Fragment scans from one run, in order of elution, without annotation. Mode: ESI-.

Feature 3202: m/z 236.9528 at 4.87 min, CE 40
STRONG (above 20% of base peak): m/z 59.014	116.929
WEAK (below 20%): m/z 60.017	99.926	100.934	133.968	162.916	177.903	177.957	178.912	201.072	202.079	203.087

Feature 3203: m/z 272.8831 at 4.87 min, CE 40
STRONG (above 20% of base peak): m/z 116.929	202.079	203.087	272.883
WEAK (below 20%): m/z 201.072	236.863	254.873

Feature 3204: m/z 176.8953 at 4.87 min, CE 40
STRONG (above 20% of base peak): m/z 76.970	176.896
WEAK (below 20%): m/z 59.014	119.987	159.892

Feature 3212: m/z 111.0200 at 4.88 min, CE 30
STRONG (above 20% of base peak): m/z 111.020
WEAK (below 20%): m/z 93.821

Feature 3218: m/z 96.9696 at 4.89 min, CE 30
STRONG (above 20% of base peak): m/z 50.036	78.959	96.970

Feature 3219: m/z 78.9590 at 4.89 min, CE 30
STRONG (above 20% of base peak): m/z 78.919	78.959	79.018

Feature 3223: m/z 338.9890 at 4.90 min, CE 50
STRONG (above 20% of base peak): m/z 201.071	202.079	203.087
WEAK (below 20%): m/z 51.033	92.928	134.130	201.033	220.274	279.087	287.247

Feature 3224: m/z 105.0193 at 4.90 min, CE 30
STRONG (above 20% of base peak): m/z 59.452	105.019

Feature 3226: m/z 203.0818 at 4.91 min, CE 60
STRONG (above 20% of base peak): m/z 59.014	61.989	201.071
WEAK (below 20%): m/z 143.127	173.927	186.221

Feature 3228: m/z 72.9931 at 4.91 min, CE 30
STRONG (above 20% of base peak): m/z 73.030
WEAK (below 20%): m/z 71.595	72.993

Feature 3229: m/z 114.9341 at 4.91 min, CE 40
STRONG (above 20% of base peak): m/z 97.931	114.934
WEAK (below 20%): m/z 84.939	99.926

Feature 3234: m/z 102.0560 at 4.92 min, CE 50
STRONG (above 20% of base peak): m/z 58.612	102.056

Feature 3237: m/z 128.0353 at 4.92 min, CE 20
STRONG (above 20% of base peak): m/z 128.035
WEAK (below 20%): m/z 99.994

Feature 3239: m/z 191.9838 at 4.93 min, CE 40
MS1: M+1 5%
STRONG (above 20% of base peak): m/z 59.014
WEAK (below 20%): m/z 89.903	132.971	174.902	176.960

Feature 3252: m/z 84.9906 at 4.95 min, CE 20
STRONG (above 20% of base peak): m/z 61.122	80.665

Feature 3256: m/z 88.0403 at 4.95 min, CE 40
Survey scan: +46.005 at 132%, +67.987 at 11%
STRONG (above 20% of base peak): m/z 88.041
WEAK (below 20%): m/z 74.486

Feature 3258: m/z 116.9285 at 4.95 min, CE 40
STRONG (above 20% of base peak): m/z 100.926
WEAK (below 20%): m/z 66.010	74.025	90.010	99.925

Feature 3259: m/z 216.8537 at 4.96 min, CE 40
STRONG (above 20% of base peak): m/z 59.014	116.929	174.993	199.851	202.079	203.087	216.854
WEAK (below 20%): m/z 99.926	115.068	132.982	147.938	201.072

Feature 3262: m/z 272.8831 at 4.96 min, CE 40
STRONG (above 20% of base peak): m/z 116.929	202.079	272.883
WEAK (below 20%): m/z 201.071	203.087	236.861	254.873

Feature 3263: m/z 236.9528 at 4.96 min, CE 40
STRONG (above 20% of base peak): m/z 59.014	116.929
WEAK (below 20%): m/z 60.017	99.926	100.934	133.968	162.916	177.903	177.958	201.071	202.079	203.087

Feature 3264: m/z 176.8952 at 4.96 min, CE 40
STRONG (above 20% of base peak): m/z 76.970	176.895
WEAK (below 20%): m/z 53.949	59.014	159.893

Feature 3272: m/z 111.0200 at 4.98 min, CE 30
STRONG (above 20% of base peak): m/z 111.020
WEAK (below 20%): m/z 68.025

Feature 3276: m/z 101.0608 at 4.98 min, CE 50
STRONG (above 20% of base peak): m/z 101.061
WEAK (below 20%): m/z 84.951

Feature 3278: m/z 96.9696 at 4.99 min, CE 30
STRONG (above 20% of base peak): m/z 78.959	96.970
WEAK (below 20%): m/z 90.094

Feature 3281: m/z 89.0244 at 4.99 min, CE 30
STRONG (above 20% of base peak): m/z 89.025
WEAK (below 20%): m/z 57.410

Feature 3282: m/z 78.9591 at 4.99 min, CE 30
STRONG (above 20% of base peak): m/z 78.919	78.959	79.018
WEAK (below 20%): m/z 79.023

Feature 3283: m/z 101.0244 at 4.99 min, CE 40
STRONG (above 20% of base peak): m/z 59.014

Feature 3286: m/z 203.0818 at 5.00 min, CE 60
STRONG (above 20% of base peak): m/z 59.014	201.071
WEAK (below 20%): m/z 61.989

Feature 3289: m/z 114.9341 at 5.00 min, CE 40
STRONG (above 20% of base peak): m/z 97.931	114.934
WEAK (below 20%): m/z 56.063	60.943	84.939	99.926

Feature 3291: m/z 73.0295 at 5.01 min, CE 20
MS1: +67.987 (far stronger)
STRONG (above 20% of base peak): m/z 54.024

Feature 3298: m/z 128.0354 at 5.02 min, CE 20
STRONG (above 20% of base peak): m/z 128.035
WEAK (below 20%): m/z 99.994

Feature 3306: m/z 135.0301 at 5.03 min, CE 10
STRONG (above 20% of base peak): m/z 75.009	135.030

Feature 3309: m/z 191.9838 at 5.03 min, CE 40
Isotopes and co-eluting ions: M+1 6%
STRONG (above 20% of base peak): m/z 59.014
WEAK (below 20%): m/z 132.971	174.901	176.962

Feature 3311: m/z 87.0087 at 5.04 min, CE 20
STRONG (above 20% of base peak): m/z 51.733	87.009

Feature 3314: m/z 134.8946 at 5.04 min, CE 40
STRONG (above 20% of base peak): m/z 134.895
WEAK (below 20%): m/z 66.010	75.009	93.021	99.926	108.032

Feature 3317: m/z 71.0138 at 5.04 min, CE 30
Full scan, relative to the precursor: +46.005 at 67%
STRONG (above 20% of base peak): m/z 71.014

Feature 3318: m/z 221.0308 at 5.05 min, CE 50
STRONG (above 20% of base peak): m/z 201.072	202.079	203.087
WEAK (below 20%): m/z 59.014	219.080

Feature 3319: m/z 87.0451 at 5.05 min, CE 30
STRONG (above 20% of base peak): m/z 83.105	87.045

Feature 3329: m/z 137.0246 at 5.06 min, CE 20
STRONG (above 20% of base peak): m/z 136.892
WEAK (below 20%): m/z 136.863	136.934	137.010	137.024	137.036

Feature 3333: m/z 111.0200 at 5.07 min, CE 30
STRONG (above 20% of base peak): m/z 111.020
WEAK (below 20%): m/z 50.967	96.987

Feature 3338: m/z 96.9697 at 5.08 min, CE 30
STRONG (above 20% of base peak): m/z 78.959	96.970

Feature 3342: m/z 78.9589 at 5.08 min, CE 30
STRONG (above 20% of base peak): m/z 78.919	78.959	79.018

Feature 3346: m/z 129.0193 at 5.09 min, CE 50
STRONG (above 20% of base peak): m/z 113.481

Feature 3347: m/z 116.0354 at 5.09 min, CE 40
STRONG (above 20% of base peak): m/z 99.926

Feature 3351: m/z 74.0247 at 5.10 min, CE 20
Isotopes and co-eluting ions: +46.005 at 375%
STRONG (above 20% of base peak): m/z 74.025
WEAK (below 20%): m/z 62.956

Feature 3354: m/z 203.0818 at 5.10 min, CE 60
STRONG (above 20% of base peak): m/z 59.014	201.071
WEAK (below 20%): m/z 61.988	117.937

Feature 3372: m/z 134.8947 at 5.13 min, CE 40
STRONG (above 20% of base peak): m/z 134.895
WEAK (below 20%): m/z 66.010	75.009	93.021	99.926	108.032

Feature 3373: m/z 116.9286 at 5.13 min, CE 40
STRONG (above 20% of base peak): m/z 100.926
WEAK (below 20%): m/z 66.010	74.025	90.010

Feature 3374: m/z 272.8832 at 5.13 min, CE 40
STRONG (above 20% of base peak): m/z 116.929	202.079	203.087	272.884
WEAK (below 20%): m/z 99.926	201.071	236.862	254.874

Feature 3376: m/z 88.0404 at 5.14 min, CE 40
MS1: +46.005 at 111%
STRONG (above 20% of base peak): m/z 88.040
WEAK (below 20%): m/z 60.723

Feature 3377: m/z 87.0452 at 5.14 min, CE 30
STRONG (above 20% of base peak): m/z 53.616	62.806	87.045

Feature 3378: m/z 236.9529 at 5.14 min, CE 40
STRONG (above 20% of base peak): m/z 59.014	116.929
WEAK (below 20%): m/z 60.017	89.978	99.926	100.933	133.968	162.916	177.903	177.958	201.071	202.079	203.087

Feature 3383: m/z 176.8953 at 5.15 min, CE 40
STRONG (above 20% of base peak): m/z 176.895
WEAK (below 20%): m/z 59.014	62.958	76.970	159.893

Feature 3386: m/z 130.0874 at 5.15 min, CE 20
STRONG (above 20% of base peak): m/z 130.087
WEAK (below 20%): m/z 65.728

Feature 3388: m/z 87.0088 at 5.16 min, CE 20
STRONG (above 20% of base peak): m/z 59.278	87.009

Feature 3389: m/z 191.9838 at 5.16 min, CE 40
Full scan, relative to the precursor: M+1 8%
STRONG (above 20% of base peak): m/z 59.014	132.970
WEAK (below 20%): m/z 77.925	143.830	174.901	176.961	191.983

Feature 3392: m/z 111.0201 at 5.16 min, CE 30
STRONG (above 20% of base peak): m/z 111.020
WEAK (below 20%): m/z 89.885

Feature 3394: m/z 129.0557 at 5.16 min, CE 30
STRONG (above 20% of base peak): m/z 70.433	88.182	88.625	101.304	117.442	129.055

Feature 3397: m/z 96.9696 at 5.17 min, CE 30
STRONG (above 20% of base peak): m/z 78.959	96.970
WEAK (below 20%): m/z 78.965	82.956

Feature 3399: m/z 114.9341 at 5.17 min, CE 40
STRONG (above 20% of base peak): m/z 97.931	114.934
WEAK (below 20%): m/z 84.939	99.926

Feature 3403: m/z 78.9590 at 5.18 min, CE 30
STRONG (above 20% of base peak): m/z 78.959
WEAK (below 20%): m/z 57.043	66.257

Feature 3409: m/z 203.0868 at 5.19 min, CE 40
STRONG (above 20% of base peak): m/z 59.014	201.071	203.087
WEAK (below 20%): m/z 61.018	74.933	119.024	161.013

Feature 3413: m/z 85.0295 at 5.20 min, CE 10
STRONG (above 20% of base peak): m/z 85.030
WEAK (below 20%): m/z 74.013

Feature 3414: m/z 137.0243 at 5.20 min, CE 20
STRONG (above 20% of base peak): m/z 93.035	137.023

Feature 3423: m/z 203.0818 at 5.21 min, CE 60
STRONG (above 20% of base peak): m/z 59.014	201.072
WEAK (below 20%): m/z 61.018	61.988

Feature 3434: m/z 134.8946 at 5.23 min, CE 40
STRONG (above 20% of base peak): m/z 134.895
WEAK (below 20%): m/z 66.010	75.009	93.021	99.926	108.032

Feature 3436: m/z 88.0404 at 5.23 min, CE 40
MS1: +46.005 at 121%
STRONG (above 20% of base peak): m/z 88.040
WEAK (below 20%): m/z 69.827

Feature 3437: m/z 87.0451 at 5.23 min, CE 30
STRONG (above 20% of base peak): m/z 61.268	87.045

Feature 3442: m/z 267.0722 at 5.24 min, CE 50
STRONG (above 20% of base peak): m/z 201.071	202.079	203.087
WEAK (below 20%): m/z 72.072	136.061	222.884	238.878

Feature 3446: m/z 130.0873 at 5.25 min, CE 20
STRONG (above 20% of base peak): m/z 130.087
WEAK (below 20%): m/z 53.060	70.318	88.041	91.809	123.252

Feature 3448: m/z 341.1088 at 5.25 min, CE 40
STRONG (above 20% of base peak): m/z 201.071	202.079	203.087
WEAK (below 20%): m/z 202.978

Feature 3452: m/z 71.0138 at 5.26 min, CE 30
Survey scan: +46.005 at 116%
STRONG (above 20% of base peak): m/z 57.496	71.014

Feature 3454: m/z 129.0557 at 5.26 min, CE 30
STRONG (above 20% of base peak): m/z 85.029	100.168	115.740	129.056

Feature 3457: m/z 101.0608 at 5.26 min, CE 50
STRONG (above 20% of base peak): m/z 101.061
WEAK (below 20%): m/z 57.035

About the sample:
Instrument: Thermo Orbitrap Exploris 120
Sample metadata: run type: pooled QC; chromatography: HILIC; Atlantis Premier BEH Z-HILIC Column (2.1 × 100 mm, 1.7 μm); material: Colon
Project: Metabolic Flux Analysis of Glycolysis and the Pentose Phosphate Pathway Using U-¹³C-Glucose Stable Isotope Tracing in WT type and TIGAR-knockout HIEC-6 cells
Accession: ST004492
